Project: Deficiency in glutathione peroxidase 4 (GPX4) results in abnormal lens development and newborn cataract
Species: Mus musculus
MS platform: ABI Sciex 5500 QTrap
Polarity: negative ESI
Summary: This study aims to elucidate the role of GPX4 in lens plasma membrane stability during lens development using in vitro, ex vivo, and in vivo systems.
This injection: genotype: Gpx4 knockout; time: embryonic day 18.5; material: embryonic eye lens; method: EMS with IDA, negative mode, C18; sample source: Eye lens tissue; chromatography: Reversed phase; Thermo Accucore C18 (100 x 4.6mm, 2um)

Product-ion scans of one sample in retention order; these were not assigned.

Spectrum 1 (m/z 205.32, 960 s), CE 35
strong (>30%): 205.39 184.22 165.00 164.33 120.37
medium (5-30%): 185.17 176.28 175.44 161.88 161.31 160.77 158.52 156.53 155.02 140.38 136.27 128.34 116.39

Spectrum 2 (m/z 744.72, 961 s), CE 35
strong (>30%): 744.62 684.49 524.53 500.59 479.66 472.45 460.56 436.57 280.50 254.61
medium (5-30%): 704.74 580.71 540.50 512.76 470.51 438.27 434.64 382.12

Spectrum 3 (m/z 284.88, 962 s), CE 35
strong (>30%): 264.34 244.42 238.46 224.26 220.45 216.36 210.62 180.38
medium (5-30%): 225.72 223.03 214.34 210.36 204.42 198.61 194.42 178.29 160.20 148.55

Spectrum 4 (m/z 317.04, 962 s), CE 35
strong (>30%): 296.25 288.50 276.37 274.24 256.42 248.46 232.46 212.49
medium (5-30%): 317.27 270.50 268.39 236.52 233.31 214.53 204.53 180.46 178.41 112.23

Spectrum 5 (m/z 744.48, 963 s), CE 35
strong (>30%): 280.60
medium (5-30%): 644.76 505.96 479.66 454.50 411.35 404.41 317.28 255.70 254.47
weak (<5%): 446.60 300.15

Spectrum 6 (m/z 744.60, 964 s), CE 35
strong (>30%): 744.62 518.76 281.37 280.56 254.41
medium (5-30%): 664.51 498.67 494.62 488.64 459.36 395.88 392.52 355.44 346.28 336.33 318.25 302.52 282.64

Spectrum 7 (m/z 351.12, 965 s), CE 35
strong (>30%): 330.45 310.42 290.36 226.19
medium (5-30%): 322.34 304.49 302.30 286.38 282.37 270.51 270.02 266.25 246.42 238.05 220.56 218.43 206.64 198.48

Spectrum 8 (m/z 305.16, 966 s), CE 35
strong (>30%): 284.29 264.40 244.40 220.22 198.46 180.32 156.27 140.27
medium (5-30%): 258.15 256.35 246.87 224.48 216.18 204.39 200.40 192.24 160.33 154.26

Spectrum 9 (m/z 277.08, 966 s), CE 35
strong (>30%): 256.35 216.43 192.23
medium (5-30%): 277.38 259.33 248.60 236.46 232.56 228.34 212.64 208.39 176.45 164.37 161.13 152.47 144.30 140.28 132.12

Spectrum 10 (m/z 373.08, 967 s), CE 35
strong (>30%): 352.49 332.45 312.47 248.36 228.43
medium (5-30%): 326.64 324.42 308.40 306.16 304.48 292.36 288.41 284.31 272.33 268.54 263.96 244.54 242.38

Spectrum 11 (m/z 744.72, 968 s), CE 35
strong (>30%): 744.66 280.65
medium (5-30%): 724.79 684.62 624.70 604.49 560.43 540.60 528.48 505.84 500.58 479.95 456.51 452.43 322.56 318.38 282.74 254.60

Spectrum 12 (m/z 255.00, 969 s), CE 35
strong (>30%): 234.49 214.53 194.32 170.30 148.18
medium (5-30%): 239.64 237.32 215.45 212.10 210.56 190.32 186.38 174.21 171.28 166.48 164.24 142.30 138.41

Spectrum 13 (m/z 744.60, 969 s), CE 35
strong (>30%): 744.69 744.26 704.67 390.36 280.54 254.81
medium (5-30%): 724.56 644.70 624.78 512.52 505.76 479.64 374.60 368.04 344.29 340.34 316.02 298.08

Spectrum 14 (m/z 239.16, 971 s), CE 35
strong (>30%): 218.50 198.28 196.31 194.45 154.35
medium (5-30%): 222.55 190.34 178.26 174.30 166.56 156.41 155.10 132.18 126.38

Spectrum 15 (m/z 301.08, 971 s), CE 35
strong (>30%): 280.26 240.42 216.61 198.39 156.27
medium (5-30%): 260.32 254.50 252.66 236.17 232.28 220.49 214.32 197.43 196.42 194.41 170.06 150.48 142.20

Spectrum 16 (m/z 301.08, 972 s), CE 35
strong (>30%): 280.38 260.36 240.36 198.36 196.51 156.22
medium (5-30%): 254.74 254.27 252.48 238.60 232.54 220.43 214.45 204.13 176.31 170.33 116.39 110.24

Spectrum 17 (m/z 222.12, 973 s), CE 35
strong (>30%): 206.64 201.42 181.25 177.47 153.19
medium (5-30%): 222.35 193.25 176.88 173.28 161.76 161.41 155.25 149.31 147.00 136.31 135.21 131.31 109.67

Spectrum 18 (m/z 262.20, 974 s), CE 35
strong (>30%): 262.41 241.53 221.42 215.40 213.32 202.17 201.27 198.08 171.38 155.25
medium (5-30%): 213.79 197.38 193.45 181.54 176.48 175.41 173.25 156.09

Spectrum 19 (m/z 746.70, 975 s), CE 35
strong (>30%): 746.60 686.67 626.71 582.40 254.51
medium (5-30%): 658.85 646.67 606.49 580.57 522.54 520.59 507.82 478.43 474.46 452.52 442.50 406.33 380.46

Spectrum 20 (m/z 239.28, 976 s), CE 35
strong (>30%): 218.44 196.57 194.58 154.28
medium (5-30%): 239.47 198.29 196.07 179.07 178.42 176.32 174.49 170.45 168.38 150.71 136.27 114.49 112.27
weak (<5%): 177.85

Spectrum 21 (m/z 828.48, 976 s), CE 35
strong (>30%): 828.74 748.51 574.68 564.51 456.72 310.83 304.59
medium (5-30%): 768.70 652.44 648.54 624.52 600.62 588.50 549.66 538.60 482.44 442.52 280.73

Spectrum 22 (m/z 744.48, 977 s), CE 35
strong (>30%): 744.30 479.68 460.53 280.57 254.67
medium (5-30%): 724.68 684.83 645.08 624.81 520.44 518.61 500.44 499.44 478.42 448.39 420.48 360.36 308.64

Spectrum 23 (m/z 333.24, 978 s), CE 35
strong (>30%): 312.50 304.78 292.40 272.37 266.37 264.43 248.33 244.51 228.30
medium (5-30%): 333.24 268.22 252.35 216.35 208.38 196.67 188.74 184.40 112.33

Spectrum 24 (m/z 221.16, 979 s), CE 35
strong (>30%): 200.19 192.27 180.39 176.37 156.32 154.31 132.32
medium (5-30%): 184.41 181.08 174.62 172.49 160.42 155.12 152.40 136.27 126.56 124.32 116.26

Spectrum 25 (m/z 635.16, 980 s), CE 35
strong (>30%): 614.54 594.53 574.51 554.52 534.56 514.45 490.58 474.61 468.48 448.46 430.33 426.47 404.41 382.41 366.53 350.30 342.59 312.49

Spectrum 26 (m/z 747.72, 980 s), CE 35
strong (>30%): 747.69 687.03 587.53 583.59 541.44 254.43
medium (5-30%): 727.74 647.69 607.56 509.36 443.13 438.36 436.47 377.49 349.24 342.40 318.02 255.49

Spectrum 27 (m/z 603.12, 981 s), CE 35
strong (>30%): 582.60 562.56 542.53 522.45 502.42 478.52 462.49 442.48 438.45 418.38 398.41 394.48 390.47 358.30 350.32 348.23 338.40 322.49

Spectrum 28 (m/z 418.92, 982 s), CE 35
strong (>30%): 398.46 378.41 358.38 338.43 318.56 314.42
medium (5-30%): 356.25 334.55 332.49 330.52 316.38 312.29 310.31 298.21 294.33 274.41 254.25 226.45

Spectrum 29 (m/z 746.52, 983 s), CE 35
strong (>30%): 492.38 456.47 451.51 362.55 340.56
medium (5-30%): 686.16 646.53 582.54 502.46 490.58 476.48 470.30 438.44 429.60 381.27 346.50 308.85 254.62

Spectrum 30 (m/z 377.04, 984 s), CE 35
strong (>30%): 356.50 336.42 316.41
medium (5-30%): 358.32 330.80 328.28 313.56 312.39 309.78 308.41 296.05 292.20 252.34 198.48
weak (<5%): 240.41 234.17 232.31 184.17

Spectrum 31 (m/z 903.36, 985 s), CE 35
strong (>30%): 797.37 614.76 566.40 542.68 507.39
medium (5-30%): 794.65 742.61 716.73 656.58 644.52 594.60 577.32 538.58 534.48 478.53 366.63 360.24 322.49

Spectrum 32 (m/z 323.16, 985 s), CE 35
strong (>30%): 302.40 282.39 218.52 198.35
medium (5-30%): 276.37 262.36 254.33 242.47 238.43 222.42 216.40 192.44 190.43 178.49
weak (<5%): 307.88 274.32 214.19

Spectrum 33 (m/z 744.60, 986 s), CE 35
strong (>30%): 744.63 664.60 658.56 624.69 560.49 520.30 479.65 464.28 282.56 281.63 280.64 254.64
medium (5-30%): 580.54 484.74 470.55 376.20 338.45 316.11

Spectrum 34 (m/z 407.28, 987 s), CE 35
strong (>30%): 386.53 366.39 346.38 326.38
medium (5-30%): 387.72 367.90 360.58 340.44 338.37 336.53 322.22 318.36 316.32 306.51 304.29 298.11 282.35 198.12

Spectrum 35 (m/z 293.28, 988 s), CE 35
strong (>30%): 235.52 192.62
medium (5-30%): 272.99 272.36 248.41 232.40 220.53 208.28 191.65 135.41
weak (<5%): 219.41 188.82

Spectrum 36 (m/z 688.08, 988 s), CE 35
strong (>30%): 687.73 667.57 627.56 547.40 507.45 472.51
medium (5-30%): 647.62 587.59 527.53 523.61 483.50 465.69 453.47 410.75 393.36 387.35 369.63 351.94

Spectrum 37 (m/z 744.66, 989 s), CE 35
strong (>30%): 744.71 724.83 479.80 414.60 385.37 280.64 254.40
medium (5-30%): 704.77 664.57 644.58 580.55 560.61 471.74 459.27 428.52 382.26 282.65 281.51

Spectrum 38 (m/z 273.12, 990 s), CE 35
strong (>30%): 252.35 244.42 232.45 212.30 208.39 204.29 188.37 186.34 168.32
medium (5-30%): 228.33 226.22 192.27 181.08 180.45 176.19 170.48 164.40 146.33

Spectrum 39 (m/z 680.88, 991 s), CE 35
strong (>30%): 680.62 660.73 640.55 620.62 600.64 580.51 540.57 536.50 496.41 476.34 432.32 400.26 365.68
medium (5-30%): 560.51 416.29 376.33 366.39 338.41

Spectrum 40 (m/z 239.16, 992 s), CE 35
strong (>30%): 198.38 194.50 154.43
medium (5-30%): 218.17 196.34 190.44 178.45 174.35 170.34 166.15 132.38
weak (<5%): 200.51 155.20 136.20

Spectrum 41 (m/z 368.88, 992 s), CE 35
strong (>30%): 348.39 328.43 308.40 264.35 244.43
medium (5-30%): 320.41 304.41 302.41 300.34 288.38 284.29 262.37 260.24 242.38 232.65 218.11 160.41 146.68

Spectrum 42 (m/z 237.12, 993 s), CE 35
strong (>30%): 216.48 196.22 192.45 166.43 152.40
medium (5-30%): 216.06 208.64 176.17 170.18 138.49 124.20 104.37

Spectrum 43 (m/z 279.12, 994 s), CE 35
strong (>30%): 258.25 238.33 218.48
medium (5-30%): 279.24 236.52 232.44 230.33 210.32 198.51 194.39 192.35 186.30 178.68 172.32 158.15 154.35 134.20 128.36

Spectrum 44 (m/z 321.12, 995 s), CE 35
strong (>30%): 300.44 280.35 260.38
medium (5-30%): 274.42 272.31 256.65 254.31 252.30 240.26 236.51 232.26 229.92 217.34 216.32 204.62 190.55 188.29
weak (<5%): 142.18

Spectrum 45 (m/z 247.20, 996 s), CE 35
strong (>30%): 226.22 206.31 200.56
medium (5-30%): 247.29 218.46 202.31 198.48 186.13 184.08 180.78 178.46 176.42 162.38 160.09 152.31 140.21 138.30 130.26

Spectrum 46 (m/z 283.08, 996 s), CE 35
strong (>30%): 262.46 242.27 222.43 194.33
medium (5-30%): 264.34 240.48 238.32 234.81 218.35 216.51 214.48 210.58 198.52 196.37 182.08 178.29 170.32 126.39

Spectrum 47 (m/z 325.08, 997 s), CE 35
strong (>30%): 304.40
medium (5-30%): 306.48 305.34 284.38 264.31 260.29 240.96 222.19 220.31 216.40 179.17 176.45 134.16
weak (<5%): 258.48 256.54 240.35 196.01 148.22

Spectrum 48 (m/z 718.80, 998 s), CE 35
strong (>30%): 718.74 698.75 678.75 658.66 638.69 534.55 494.41 448.20 420.60 254.64
medium (5-30%): 550.68 528.12 512.65 442.33 436.25 416.28 388.30 350.51

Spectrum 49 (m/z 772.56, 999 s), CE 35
strong (>30%): 772.48 752.66 672.52 586.68 308.69
medium (5-30%): 732.77 692.71 612.73 584.72 568.56 503.36 450.59 448.34 410.04 374.49 310.41 304.50 280.76

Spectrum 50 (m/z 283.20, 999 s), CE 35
strong (>30%): 283.44 262.22 243.59 242.31 238.50 222.44 216.38 214.45 198.29 194.52 178.31
medium (5-30%): 254.40 202.26 196.17 170.28 166.17 158.36 157.86

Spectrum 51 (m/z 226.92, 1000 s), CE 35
strong (>30%): 206.29 162.42 142.34
medium (5-30%): 186.33 182.52 178.54 166.56 164.44 158.16 140.76 138.38 134.52 122.04 114.19
weak (<5%): 198.64 181.36

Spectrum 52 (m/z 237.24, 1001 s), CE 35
strong (>30%): 216.33 172.64 170.25 152.40
medium (5-30%): 208.51 196.57 188.63 188.23 180.62 178.62 176.43 151.85 132.19 124.42 104.19
weak (<5%): 192.12 190.29 145.27

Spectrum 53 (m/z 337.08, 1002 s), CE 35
strong (>30%): 316.44 296.35 232.40
medium (5-30%): 317.29 308.40 276.41 270.36 268.34 256.47 248.35 228.14 216.47 206.29 204.26 200.55 192.40 186.43 171.11

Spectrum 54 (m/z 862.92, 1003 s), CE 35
strong (>30%): 862.84 802.47 782.72 678.51 616.66 598.47 584.71 368.48 350.88 340.66 338.68 314.31 310.65
medium (5-30%): 656.88 646.80 638.66 508.80 380.40

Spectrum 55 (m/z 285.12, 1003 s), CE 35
strong (>30%): 264.41 244.42 224.29 222.60 210.63
medium (5-30%): 256.29 240.47 238.54 216.40 200.61 198.34 196.34 180.39 178.28 169.10 160.42 154.56 136.23

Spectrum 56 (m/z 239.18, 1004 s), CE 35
strong (>30%): 218.51 198.37 196.30 194.53 154.22
medium (5-30%): 223.53 210.19 190.24 178.48 174.46 170.26 166.40 155.40 134.40
weak (<5%): 161.38 110.35

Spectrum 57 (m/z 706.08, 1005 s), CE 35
strong (>30%): 705.79 665.60 645.59 625.67 585.83 541.54 535.48 501.43
medium (5-30%): 685.72 561.52 511.56 471.31 468.30 449.28 348.58 343.56 321.64 306.31

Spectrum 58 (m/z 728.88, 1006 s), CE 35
strong (>30%): 728.70 708.60 688.65 668.51 588.64 504.42 484.39 464.43 414.35 382.55 316.44
medium (5-30%): 548.51 544.53 462.48 458.67 444.24 348.58 308.41

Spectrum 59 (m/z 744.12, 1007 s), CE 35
strong (>30%): 744.12 723.64 663.39 623.51 577.73 570.78 557.62 535.44 529.70 505.45 499.55 479.77 477.54 385.68 327.60 317.76 280.70 254.62

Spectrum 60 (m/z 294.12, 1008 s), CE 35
strong (>30%): 253.48 249.56 236.60 233.39 221.44 220.52 194.35 193.47 192.58
medium (5-30%): 273.22 265.61 235.30 211.22 209.52 208.43 191.48 144.12 136.39
